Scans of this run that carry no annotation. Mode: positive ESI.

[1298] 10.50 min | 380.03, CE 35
130.17:0.01
202.13:0.02
219.10:0.18
310.13:0.20
311.12:0.48
312.00:1.00
313.03:0.13
363.15:0.01

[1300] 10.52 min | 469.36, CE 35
235.21:0.86
277.12:0.23
297.18:0.41
421.60:0.27
431.95:0.27
433.03:0.31
433.94:0.44
450.22:0.44
451.07:1.00
452.01:0.53

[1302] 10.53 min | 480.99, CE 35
438.05:0.28
438.98:0.12
440.01:1.00
441.07:0.15
454.96:0.01
455.64:0.04
456.37:0.01
457.45:0.15
458.72:0.02

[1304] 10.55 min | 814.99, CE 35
343.93:0.21
345.99:0.18
437.95:1.00
439.07:0.14
439.97:0.89
441.02:0.11
441.98:0.16
455.63:0.12
531.94:0.15
533.99:0.15

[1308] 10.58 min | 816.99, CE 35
242.12:0.09
344.00:0.07
346.03:0.17
348.07:0.08
438.00:0.43
438.98:0.08
439.96:1.00
440.99:0.20
441.94:0.35
533.98:0.13

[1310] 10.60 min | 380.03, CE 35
202.15:0.02
219.05:0.15
309.93:0.13
310.97:0.43
311.97:1.00
313.09:0.10

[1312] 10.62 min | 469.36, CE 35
235.15:0.28
277.02:0.15
362.92:0.10
422.92:0.08
425.15:0.07
427.96:0.07
433.14:0.15
434.07:0.09
450.96:1.00
452.11:0.29

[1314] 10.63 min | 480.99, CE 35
438.00:0.18
439.21:0.21
440.02:1.00
441.02:0.17
455.50:0.04
456.76:0.07
457.58:0.14
458.68:0.02
461.08:0.01

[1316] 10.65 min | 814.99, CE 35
242.17:0.13
343.87:0.21
346.06:0.14
437.93:1.00
438.92:0.13
439.96:0.86
440.90:0.13
442.04:0.17
531.97:0.14
534.04:0.15

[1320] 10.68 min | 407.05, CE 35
215.08:1.00
277.15:0.02
301.07:0.02
370.94:0.03
386.95:0.01
388.35:0.06
389.05:0.14
390.01:0.02

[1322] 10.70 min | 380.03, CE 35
202.05:0.01
219.11:0.16
310.05:0.21
311.03:0.39
312.00:1.00
312.96:0.12

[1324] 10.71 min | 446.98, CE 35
209.87:0.03
250.84:0.03
312.98:0.14
322.92:0.04
340.94:0.08
356.90:0.09
384.92:0.10
410.91:0.07
428.89:1.00
429.86:0.10

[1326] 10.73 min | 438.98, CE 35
304.92:0.03
314.91:0.02
332.91:0.07
376.94:0.05
393.91:1.00
394.88:0.15
402.95:0.09
420.04:0.10
420.87:0.85
421.94:0.12

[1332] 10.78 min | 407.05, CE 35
215.02:1.00
309.37:0.01
371.04:0.01
388.88:0.07
390.02:0.01

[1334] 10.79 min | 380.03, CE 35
130.21:0.01
202.13:0.02
219.11:0.18
310.09:0.22
311.12:0.53
311.96:1.00
312.89:0.13

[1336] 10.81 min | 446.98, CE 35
251.00:0.03
279.04:0.02
312.95:0.14
322.95:0.03
340.94:0.08
356.88:0.07
384.88:0.09
410.94:0.08
428.86:1.00
430.02:0.09

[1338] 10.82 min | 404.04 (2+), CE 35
308.03:1.00
386.85:0.03

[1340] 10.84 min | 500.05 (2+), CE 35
261.19:0.02
306.06:0.01
307.98:0.48
324.13:0.02
369.12:0.02
403.73:1.00
408.98:0.01
455.74:0.02
480.20:0.03
481.10:0.02

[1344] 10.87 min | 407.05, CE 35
214.99:1.00
309.89:0.01
388.94:0.05
390.09:0.02

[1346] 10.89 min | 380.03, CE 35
130.06:0.01
202.06:0.01
219.08:0.13
309.96:0.13
310.94:0.40
311.95:1.00
313.00:0.11

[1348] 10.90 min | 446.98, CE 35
209.89:0.02
250.89:0.04
312.95:0.14
322.94:0.03
340.90:0.09
356.86:0.08
384.88:0.10
411.02:0.07
428.86:1.00
429.91:0.10

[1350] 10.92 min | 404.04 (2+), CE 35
308.01:1.00
308.61:0.07
386.51:0.01
387.15:0.02

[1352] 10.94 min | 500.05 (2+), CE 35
261.19:0.13
306.10:0.02
307.31:0.03
308.02:0.42
324.18:0.02
369.16:0.02
403.78:1.00
480.04:0.04
481.07:0.04
483.10:0.02

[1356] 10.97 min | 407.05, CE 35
215.03:1.00
309.96:0.03
370.88:0.01
389.01:0.06
390.10:0.03

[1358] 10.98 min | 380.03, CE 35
202.17:0.02
219.13:0.17
309.88:0.15
310.94:0.45
311.90:1.00
312.90:0.11

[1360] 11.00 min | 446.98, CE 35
250.93:0.04
278.98:0.03
312.90:0.15
322.86:0.03
340.92:0.08
356.88:0.07
384.87:0.10
410.83:0.07
428.81:1.00
429.83:0.11

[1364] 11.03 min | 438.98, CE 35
304.96:0.03
314.84:0.02
332.85:0.07
376.98:0.05
393.94:1.00
395.00:0.13
395.97:0.02
402.87:0.11
420.81:0.97
421.94:0.13

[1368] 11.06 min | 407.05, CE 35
215.05:1.00
301.01:0.01
310.10:0.01
362.95:0.01
370.90:0.02
372.04:0.01
388.89:0.11
389.93:0.04

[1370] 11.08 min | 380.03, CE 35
202.14:0.03
219.17:0.20
309.99:0.19
310.96:0.41
311.91:1.00
312.92:0.12
363.04:0.01

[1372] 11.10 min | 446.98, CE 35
210.03:0.03
251.00:0.03
312.98:0.13
323.03:0.04
340.93:0.08
356.92:0.07
384.78:0.10
410.87:0.08
428.81:1.00
429.81:0.12

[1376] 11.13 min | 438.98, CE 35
304.94:0.03
333.10:0.05
376.97:0.04
393.90:0.87
394.93:0.13
396.05:0.02
402.86:0.11
419.17:0.02
420.88:1.00
421.94:0.12

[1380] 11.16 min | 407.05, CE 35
215.02:1.00
277.07:0.04
300.94:0.02
309.89:0.02
371.03:0.02
388.21:0.02
388.95:0.11
390.01:0.04

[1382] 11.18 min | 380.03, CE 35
130.25:0.01
202.06:0.03
219.09:0.29
310.03:0.15
311.00:0.46
311.99:1.00
312.97:0.12
363.37:0.02

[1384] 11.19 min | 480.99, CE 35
437.98:0.20
438.95:0.15
439.93:1.00
440.94:0.18
455.58:0.03
456.83:0.04
457.60:0.11
458.57:0.03
461.08:0.03
461.98:0.01

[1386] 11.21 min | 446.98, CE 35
210.02:0.03
251.01:0.04
312.94:0.15
322.95:0.04
341.00:0.10
356.88:0.10
384.89:0.12
410.93:0.10
428.82:1.00
429.92:0.15

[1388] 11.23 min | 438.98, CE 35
305.07:0.03
314.91:0.02
332.89:0.08
376.99:0.05
393.99:0.94
394.96:0.12
402.89:0.11
404.02:0.02
420.85:1.00
421.99:0.12

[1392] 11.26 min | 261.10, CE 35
98.08:0.20
115.08:0.48
133.15:0.36
145.15:0.39
212.02:0.55
214.03:0.51
215.08:0.23
229.23:0.47
242.15:1.00
243.08:0.49

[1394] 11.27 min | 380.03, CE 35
130.21:0.01
202.03:0.03
219.10:0.26
310.01:0.17
311.00:0.40
311.98:1.00
312.96:0.11
361.25:0.01
363.18:0.01

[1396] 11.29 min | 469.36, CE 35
235.20:0.08
277.08:0.22
363.05:0.08
365.08:0.06
424.05:0.05
433.09:0.13
449.82:0.06
450.95:1.00
451.98:0.20
452.85:0.05

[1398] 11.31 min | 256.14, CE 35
214.21:0.01
215.05:0.01
237.19:0.01
238.91:1.00
239.95:0.02

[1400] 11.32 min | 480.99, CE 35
438.01:0.28
439.18:0.17
440.01:1.00
440.99:0.17
454.81:0.01
455.69:0.03
456.85:0.05
457.66:0.16
458.77:0.01
461.10:0.02

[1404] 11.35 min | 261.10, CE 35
98.04:0.32
115.09:0.59
133.16:0.37
145.03:0.28
212.22:0.33
214.22:0.43
220.11:0.38
229.22:0.37
242.07:1.00
243.05:0.35

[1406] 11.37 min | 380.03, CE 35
130.16:0.01
202.02:0.02
219.14:0.21
309.91:0.24
310.97:0.44
311.98:1.00
312.94:0.14
363.08:0.02

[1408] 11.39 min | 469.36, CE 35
277.10:0.20
363.06:0.08
365.10:0.04
407.08:0.04
422.78:0.04
433.06:0.14
433.96:0.08
450.97:1.00
451.96:0.18
452.96:0.09

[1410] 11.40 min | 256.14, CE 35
162.99:0.01
237.02:0.02
238.85:1.00
239.88:0.02

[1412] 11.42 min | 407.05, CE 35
148.21:0.01
215.02:1.00
277.11:0.08
300.99:0.01
309.40:0.01
371.06:0.02
388.04:0.02
388.96:0.10
389.99:0.02

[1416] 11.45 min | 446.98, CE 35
209.99:0.04
250.91:0.04
278.94:0.03
312.88:0.14
341.00:0.09
356.84:0.08
384.91:0.10
410.87:0.07
428.88:1.00
429.95:0.10

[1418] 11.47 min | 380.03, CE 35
202.01:0.04
219.11:0.32
309.95:0.18
310.94:0.38
311.94:1.00
312.96:0.10
363.10:0.01

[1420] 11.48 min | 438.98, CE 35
305.00:0.03
315.01:0.02
332.99:0.08
376.89:0.06
393.89:0.77
394.90:0.11
402.89:0.11
419.31:0.02
420.88:1.00
421.85:0.11

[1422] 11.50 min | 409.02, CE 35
215.05:0.16
216.04:0.12
216.97:0.04
318.91:0.11
347.03:0.09
362.88:0.08
372.97:0.04
389.04:0.03
390.94:1.00
392.00:0.13

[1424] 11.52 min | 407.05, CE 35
215.03:1.00
309.84:0.01
370.84:0.01
389.03:0.04
390.18:0.01

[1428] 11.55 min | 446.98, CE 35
209.98:0.03
250.93:0.03
312.89:0.14
322.94:0.05
341.01:0.10
356.85:0.07
384.86:0.09
410.87:0.09
428.87:1.00
429.87:0.09

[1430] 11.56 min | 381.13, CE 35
173.01:0.01
202.06:0.06
219.05:1.00
220.13:0.09
311.87:0.90
312.93:0.12
313.99:0.10
345.00:0.01
363.21:0.04

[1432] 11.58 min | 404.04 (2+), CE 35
241.07:0.01
308.03:1.00
342.20:0.01
358.09:0.03
387.09:0.04

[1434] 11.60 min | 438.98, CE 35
304.94:0.04
314.87:0.03
332.95:0.08
376.83:0.06
393.94:0.79
394.97:0.11
403.02:0.09
419.78:0.07
420.86:1.00
421.96:0.13

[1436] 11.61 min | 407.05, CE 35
215.02:1.00
388.38:0.01
389.00:0.05
390.04:0.01

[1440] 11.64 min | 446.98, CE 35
209.98:0.03
250.89:0.03
312.94:0.15
322.90:0.04
340.95:0.08
356.88:0.09
384.84:0.11
410.91:0.08
428.86:1.00
429.96:0.12

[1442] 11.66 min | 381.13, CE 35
202.14:0.08
219.10:1.00
220.10:0.08
311.34:0.06
311.97:0.98
313.01:0.15
314.09:0.10
363.13:0.04

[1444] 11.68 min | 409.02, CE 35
215.07:0.13
216.01:0.11
274.86:0.03
318.91:0.13
346.92:0.08
362.93:0.07
373.00:0.05
388.97:0.03
390.94:1.00
392.00:0.14

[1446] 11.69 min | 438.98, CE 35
304.93:0.03
332.94:0.09
376.77:0.06
393.91:0.96
394.87:0.15
402.94:0.10
419.42:0.02
420.27:0.13
420.92:1.00
421.89:0.12

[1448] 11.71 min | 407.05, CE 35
215.06:1.00
309.98:0.01
389.03:0.08
389.97:0.02

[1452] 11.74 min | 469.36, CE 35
235.25:0.18
277.04:0.10
362.92:0.11
423.01:0.25
432.81:0.23
433.96:0.26
450.12:0.37
450.94:1.00
451.87:0.32
452.91:0.52

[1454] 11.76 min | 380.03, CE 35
130.15:0.01
202.08:0.05
219.10:0.33
309.91:0.20
310.99:0.48
311.93:1.00
312.89:0.12
363.14:0.01

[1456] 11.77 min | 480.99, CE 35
438.01:0.19
439.13:0.19
440.02:1.00
441.08:0.17
455.40:0.04
456.57:0.06
457.51:0.16
458.76:0.02
461.11:0.02

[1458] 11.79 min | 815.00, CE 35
343.91:0.18
346.03:0.12
437.93:1.00
438.96:0.17
439.94:0.94
441.07:0.10
441.98:0.21
457.59:0.11
531.94:0.14
533.97:0.11

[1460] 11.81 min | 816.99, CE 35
242.11:0.08
344.01:0.10
345.88:0.17
437.97:0.36
439.21:0.15
440.00:1.00
441.01:0.15
441.94:0.33
531.92:0.09
533.99:0.15

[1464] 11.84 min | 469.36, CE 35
235.33:1.00
237.14:0.22
297.18:0.19
422.85:0.41
425.18:0.26
432.93:0.19
450.08:0.79
450.97:0.86
451.97:0.61
452.99:0.50

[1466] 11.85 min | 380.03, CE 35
130.22:0.01
202.10:0.07
219.12:0.58
310.00:0.19
311.03:0.43
312.00:1.00
312.98:0.12
363.15:0.02

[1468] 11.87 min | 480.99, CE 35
437.95:0.10
438.97:0.12
440.00:1.00
441.03:0.15
455.46:0.01
456.51:0.03
457.50:0.14
458.62:0.02
461.18:0.01

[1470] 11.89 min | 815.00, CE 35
344.01:0.16
346.06:0.15
437.92:0.95
438.96:0.16
439.95:1.00
440.98:0.10
442.00:0.18
455.58:0.10
531.94:0.12
534.00:0.12

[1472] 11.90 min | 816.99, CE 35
344.08:0.10
346.02:0.15
348.05:0.06
437.96:0.38
439.94:1.00
441.02:0.17
442.03:0.33
457.51:0.08
532.07:0.05
533.85:0.13

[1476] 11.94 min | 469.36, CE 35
235.29:1.00
237.05:0.23
251.17:0.18
421.69:0.17
423.01:0.43
424.17:0.12
427.10:0.26
449.98:0.23
450.99:0.48
452.08:0.16

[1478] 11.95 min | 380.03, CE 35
130.27:0.01
202.12:0.07
219.07:0.62
309.95:0.14
310.96:0.41
311.93:1.00
312.92:0.13
345.11:0.01
363.34:0.02

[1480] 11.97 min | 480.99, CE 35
438.05:0.14
438.97:0.14
439.95:1.00
441.04:0.17
455.52:0.04
456.88:0.06
457.67:0.12
458.73:0.02

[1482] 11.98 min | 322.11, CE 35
158.03:0.06
176.01:0.11
193.06:1.00
194.06:0.07
233.11:0.04
249.08:0.03
280.98:0.03
302.96:0.03
304.03:0.09
305.08:0.03

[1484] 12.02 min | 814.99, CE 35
242.16:0.11
343.98:0.18
346.19:0.15
437.95:1.00
439.21:0.22
439.97:0.98
442.06:0.14
531.98:0.13
533.76:0.15
737.90:0.12

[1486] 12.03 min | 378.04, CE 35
130.21:0.01
308.01:0.06
309.21:0.23
309.99:1.00
310.98:0.12

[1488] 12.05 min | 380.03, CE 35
202.05:0.03
219.16:0.16
310.00:0.20
311.00:0.48
311.98:1.00
313.07:0.12
363.20:0.01

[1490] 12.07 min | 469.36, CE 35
235.15:1.00
237.06:0.12
251.09:0.13
421.57:0.15
425.18:0.15
426.63:0.17
427.90:0.15
449.96:0.27
451.05:0.46
452.19:0.25

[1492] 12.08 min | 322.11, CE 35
157.97:0.06
175.05:0.03
176.01:0.11
193.04:1.00
194.08:0.06
233.20:0.05
249.21:0.02
281.02:0.01
304.08:0.07
305.11:0.01

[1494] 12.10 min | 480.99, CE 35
438.05:0.39
439.03:0.13
440.02:1.00
440.99:0.17
455.51:0.06
456.50:0.02
457.47:0.15
458.57:0.02

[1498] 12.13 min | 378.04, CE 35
307.95:0.05
309.11:0.22
309.93:1.00
310.99:0.14

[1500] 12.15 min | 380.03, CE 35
202.15:0.02
219.08:0.14
309.97:0.17
311.03:0.43
311.98:1.00
313.00:0.10
363.22:0.01

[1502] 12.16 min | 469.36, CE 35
219.08:0.10
235.21:1.00
421.87:0.08
422.93:0.16
424.20:0.10
426.95:0.09
428.34:0.10
449.83:0.25
451.07:0.28
452.05:0.16

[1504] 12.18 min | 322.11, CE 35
158.13:0.06
175.26:0.03
176.08:0.13
177.20:0.01
193.06:1.00
194.10:0.09
233.06:0.04
304.10:0.07

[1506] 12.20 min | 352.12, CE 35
193.09:0.17
205.10:0.11
206.13:0.01
223.06:0.12
305.16:0.02
310.13:0.02
322.08:1.00
323.18:0.12
334.02:0.05
335.09:0.02

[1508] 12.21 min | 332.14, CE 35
108.10:0.03
136.03:0.03
152.07:0.07
170.06:0.45
171.20:0.04
287.30:0.05
289.96:0.02
313.21:0.02
314.12:1.00
315.09:0.19

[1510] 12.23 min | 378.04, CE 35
308.01:0.06
309.20:0.24
310.00:1.00
311.00:0.13

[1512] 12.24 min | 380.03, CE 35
202.07:0.03
219.05:0.25
309.97:0.13
311.01:0.40
311.98:1.00
312.98:0.13
363.18:0.01

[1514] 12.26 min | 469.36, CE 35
219.10:0.21
235.15:1.00
387.87:0.14
422.06:0.22
423.11:0.22
426.83:0.19
450.01:0.33
451.07:0.42
452.17:0.24
453.08:0.19

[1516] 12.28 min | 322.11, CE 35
158.06:0.06
175.06:0.02
176.06:0.13
177.14:0.01
193.01:1.00
193.98:0.09
233.11:0.05
304.08:0.06
304.99:0.01

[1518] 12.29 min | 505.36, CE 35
262.13:0.08
271.25:1.00
406.11:0.09
458.89:0.10
459.91:0.10
463.82:0.07
468.02:0.15
486.10:0.21
487.05:0.09
488.17:0.07

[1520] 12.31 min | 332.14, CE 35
108.04:0.03
136.25:0.02
152.06:0.08
170.13:0.13
171.06:0.02
287.14:0.02
314.16:1.00
315.25:0.13

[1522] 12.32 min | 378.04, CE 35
307.96:0.05
309.14:0.20
309.94:1.00
310.90:0.13

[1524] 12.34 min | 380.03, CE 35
202.08:0.03
219.12:0.17
309.93:0.17
310.93:0.47
311.94:1.00
312.98:0.13

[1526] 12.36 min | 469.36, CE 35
202.11:0.17
219.03:0.24
235.27:1.00
251.08:0.28
423.09:0.27
425.07:0.17
426.63:0.15
450.04:0.44
451.10:0.43
452.05:0.20

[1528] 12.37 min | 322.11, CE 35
158.05:0.05
175.01:0.03
176.03:0.12
177.10:0.01
193.09:1.00
194.19:0.08
233.06:0.04
304.06:0.06

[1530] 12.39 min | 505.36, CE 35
262.31:0.16
271.25:1.00
375.14:0.11
458.08:0.09
459.06:0.09
459.96:0.14
463.82:0.14
469.95:0.11
486.38:0.27
487.30:0.13

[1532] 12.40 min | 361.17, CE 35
231.09:0.06
289.04:0.01
314.22:0.03
315.14:0.08
316.12:0.01
325.16:0.01
326.16:0.02
342.15:0.10
343.11:1.00
344.08:0.16

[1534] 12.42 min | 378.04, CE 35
130.07:0.01
308.01:0.05
309.23:0.23
309.99:1.00
310.99:0.14

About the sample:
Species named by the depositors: Lotus japonicus
Instrument: LTQ-FT (Thermo Fisher Scientific)
Sample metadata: tissue: stem; ecotype: B-129; organism: Lotus japonicus
Dataset: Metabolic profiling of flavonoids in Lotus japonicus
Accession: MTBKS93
